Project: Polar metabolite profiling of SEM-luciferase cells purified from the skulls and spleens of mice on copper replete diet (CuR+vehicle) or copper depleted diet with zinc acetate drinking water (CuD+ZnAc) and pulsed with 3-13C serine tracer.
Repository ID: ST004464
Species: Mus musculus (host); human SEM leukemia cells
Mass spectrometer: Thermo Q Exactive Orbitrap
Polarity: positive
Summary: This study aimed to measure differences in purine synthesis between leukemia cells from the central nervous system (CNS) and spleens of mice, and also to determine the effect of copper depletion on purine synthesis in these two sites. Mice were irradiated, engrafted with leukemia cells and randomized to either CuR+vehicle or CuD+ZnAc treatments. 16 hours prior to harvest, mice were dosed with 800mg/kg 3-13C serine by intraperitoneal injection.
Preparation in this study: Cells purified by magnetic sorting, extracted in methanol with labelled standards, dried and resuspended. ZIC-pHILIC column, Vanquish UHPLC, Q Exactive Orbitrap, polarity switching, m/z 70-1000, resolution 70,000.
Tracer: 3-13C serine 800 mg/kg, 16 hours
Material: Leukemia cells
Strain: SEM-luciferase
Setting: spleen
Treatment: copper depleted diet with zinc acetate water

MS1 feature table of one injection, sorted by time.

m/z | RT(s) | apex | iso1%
214.142 | 819 | 8.4e4 | -
171.076 | 819 | 8.2e4 | -
118.090 | 821 | 1.0e5 | -
621.160 | 821 | 9.9e4 | -
779.488 | 822 | 4.1e5 | -
432.255 | 823 | 8.2e4 | -
714.610 | 825 | 7.3e5 | -
714.526 | 825 | 5.7e5 | 91
715.111 | 825 | 2.2e5 | -
659.868 | 825 | 1.8e5 | -
424.342 | 825 | 8.5e4 | -
714.777 | 826 | 6.2e5 | -
779.579 | 826 | 5.0e5 | -
84.080 | 827 | 5.4e5 | -
779.669 | 827 | 3.7e5 | -
129.102 | 827 | 3.0e5 | -
779.852 | 827 | 2.3e5 | -
712.187 | 827 | 8.3e4 | -
154.123 | 828 | 2.0e5 | -
136.099 | 828 | 9.6e4 | -
137.116 | 828 | 9.2e4 | -
191.102 | 829 | 1.5e5 | -
857.142 | 829 | 1.2e5 | -
147.107 | 829 | 9.0e4 | -
191.076 | 830 | 2.9e5 | -
148.109 | 830 | 1.1e5 | -
533.354 | 830 | 8.3e4 | -
779.305 | 832 | 2.5e5 | -
659.714 | 832 | 1.5e5 | -
857.441 | 833 | 1.9e5 | -
780.033 | 833 | 1.1e5 | -
714.943 | 834 | 4.0e5 | -
779.396 | 834 | 3.5e5 | -
715.027 | 834 | 3.5e5 | -
169.094 | 834 | 2.3e5 | -
779.943 | 834 | 1.4e5 | -
952.608 | 834 | 1.3e5 | -
952.497 | 834 | 1.2e5 | -
952.720 | 835 | 1.1e5 | -
714.693 | 836 | 6.7e5 | -
779.761 | 836 | 2.7e5 | -
659.790 | 836 | 1.9e5 | -
827.891 | 836 | 9.9e4 | 89
621.661 | 836 | 9.9e4 | -
715.195 | 836 | 9.4e4 | -
618.166 | 836 | 8.6e4 | -
714.443 | 837 | 4.3e5 | -
349.024 | 839 | 9.8e4 | -
714.359 | 841 | 1.9e5 | -
857.542 | 842 | 1.7e5 | -
366.048 | 844 | 4.3e5 | 15
371.003 | 844 | 1.9e5 | -
179.034 | 844 | 1.5e5 | -
118.082 | 844 | 9.1e4 | -
119.085 | 846 | 1.8e5 | -
779.213 | 846 | 1.8e5 | -
258.102 | 847 | 5.6e5 | -
157.169 | 847 | 3.4e5 | -
132.076 | 847 | 1.6e5 | -
659.636 | 847 | 1.5e5 | -
118.090 | 848 | 1.0e5 | -
175.180 | 855 | 9.5e4 | -
665.431 | 855 | 9.3e4 | -
119.085 | 856 | 1.7e5 | -
185.117 | 856 | 1.4e5 | -
175.128 | 856 | 1.2e5 | -
709.614 | 857 | 1.1e5 | -
158.092 | 859 | 3.8e5 | -
428.011 | 859 | 2.4e5 | -
117.113 | 859 | 1.4e5 | -
827.891 | 859 | 1.0e5 | -
617.789 | 859 | 9.4e4 | -
197.100 | 860 | 3.3e5 | -
176.116 | 861 | 6.0e5 | -
219.080 | 861 | 1.1e5 | -
184.129 | 862 | 3.4e5 | -
175.126 | 862 | 2.7e5 | -
175.125 | 862 | 1.8e5 | -
187.131 | 862 | 1.1e5 | -
710.474 | 862 | 1.1e5 | -
118.090 | 862 | 1.0e5 | -
138.105 | 863 | 2.0e5 | -
130.097 | 863 | 2.0e5 | -
70.065 | 863 | 1.6e5 | -
167.103 | 863 | 1.4e5 | -
119.085 | 864 | 2.1e5 | -
185.119 | 864 | 1.4e5 | -
184.123 | 866 | 8.3e5 | -
175.112 | 866 | 2.8e5 | -
185.118 | 866 | 1.6e5 | -
122.084 | 866 | 1.3e5 | -
207.107 | 867 | 1.8e5 | -
433.306 | 867 | 8.6e4 | -
88.021 | 867 | 8.2e4 | -
119.085 | 871 | 2.2e5 | -
142.158 | 873 | 9.5e4 | -
621.536 | 875 | 9.8e4 | -
521.031 | 876 | 1.2e5 | -
617.915 | 881 | 1.1e5 | -
101.071 | 882 | 4.4e5 | -
118.090 | 883 | 9.0e4 | -
189.134 | 884 | 9.2e5 | -
828.559 | 889 | 8.8e4 | -
190.137 | 889 | 8.4e4 | -
617.915 | 895 | 1.1e5 | -
118.090 | 898 | 9.6e4 | -
119.085 | 904 | 2.3e5 | -
252.157 | 904 | 1.1e5 | -
475.941 | 914 | 9.1e4 | -
100.075 | 915 | 8.1e4 | -
118.090 | 916 | 9.0e4 | -
621.160 | 917 | 1.2e5 | -
429.976 | 918 | 3.7e5 | -
709.615 | 918 | 1.2e5 | -
828.561 | 918 | 8.2e4 | -
456.912 | 920 | 3.1e5 | 18
434.931 | 920 | 1.7e5 | -
621.661 | 922 | 1.0e5 | -
119.085 | 923 | 2.2e5 | -
714.526 | 926 | 1.0e5 | -
714.777 | 928 | 1.1e5 | -
118.090 | 929 | 8.3e4 | -
119.085 | 934 | 2.2e5 | -
118.090 | 938 | 8.8e4 | -
464.344 | 938 | 8.1e4 | -
294.106 | 940 | 1.1e5 | -
617.914 | 941 | 8.8e4 | -
710.476 | 942 | 1.2e5 | -
828.560 | 942 | 9.5e4 | -
137.096 | 942 | 9.0e4 | -
709.902 | 943 | 3.3e5 | -
432.363 | 943 | 1.3e5 | -
617.790 | 944 | 8.8e4 | -
714.694 | 946 | 1.5e5 | -
185.183 | 946 | 8.8e4 | -
621.536 | 948 | 1.5e5 | -
714.612 | 950 | 1.6e5 | -
198.075 | 950 | 9.4e4 | -
828.059 | 954 | 1.5e5 | -
116.045 | 954 | 9.4e4 | -
714.777 | 955 | 1.6e5 | -
621.661 | 955 | 1.6e5 | -
127.072 | 955 | 1.0e5 | -
142.026 | 955 | 8.1e4 | -
617.915 | 956 | 1.2e5 | -
828.226 | 958 | 1.8e5 | -
119.085 | 961 | 2.6e5 | -
709.758 | 961 | 2.3e5 | -
798.967 | 961 | 1.6e5 | 58
297.231 | 961 | 9.8e4 | -
118.090 | 961 | 9.3e4 | -
89.071 | 961 | 9.0e4 | -
258.102 | 962 | 2.2e5 | -
324.276 | 962 | 8.6e4 | -
340.196 | 964 | 1.2e5 | -
618.165 | 964 | 1.0e5 | -
370.313 | 964 | 8.5e4 | -
325.206 | 966 | 9.1e4 | -
274.249 | 966 | 9.0e4 | -
828.393 | 967 | 1.4e5 | -
252.153 | 969 | 8.5e4 | -
415.367 | 970 | 1.1e5 | -
229.175 | 970 | 8.8e4 | -
194.080 | 970 | 8.4e4 | -
258.199 | 970 | 8.2e4 | -
295.143 | 971 | 1.2e5 | -
254.205 | 971 | 9.8e4 | -
238.085 | 971 | 9.3e4 | -
289.239 | 973 | 2.5e5 | -
339.329 | 974 | 5.2e5 | 12
324.203 | 974 | 3.8e5 | -
383.380 | 974 | 2.8e5 | -
339.248 | 974 | 2.1e5 | -
399.373 | 974 | 1.4e5 | -
284.187 | 974 | 1.2e5 | -
316.271 | 974 | 9.8e4 | -
397.357 | 974 | 8.7e4 | -
202.143 | 974 | 8.4e4 | -
710.331 | 975 | 1.9e5 | -
618.040 | 975 | 1.2e5 | -
228.155 | 975 | 9.7e4 | -
240.155 | 975 | 8.7e4 | -
257.216 | 976 | 9.2e4 | -
273.246 | 977 | 6.2e5 | -
431.359 | 977 | 5.0e5 | -
119.085 | 977 | 2.8e5 | -
296.034 | 977 | 2.7e5 | -
213.097 | 977 | 2.5e5 | -
330.250 | 977 | 1.4e5 | -
217.188 | 977 | 1.0e5 | -
184.096 | 977 | 1.0e5 | -
240.191 | 977 | 9.8e4 | -
183.039 | 977 | 9.8e4 | -
172.115 | 977 | 9.4e4 | -
171.076 | 977 | 8.5e4 | -
277.170 | 977 | 8.2e4 | -
163.075 | 977 | 8.2e4 | -
238.139 | 978 | 8.6e4 | -
710.188 | 981 | 2.5e5 | -
230.134 | 981 | 8.9e4 | -
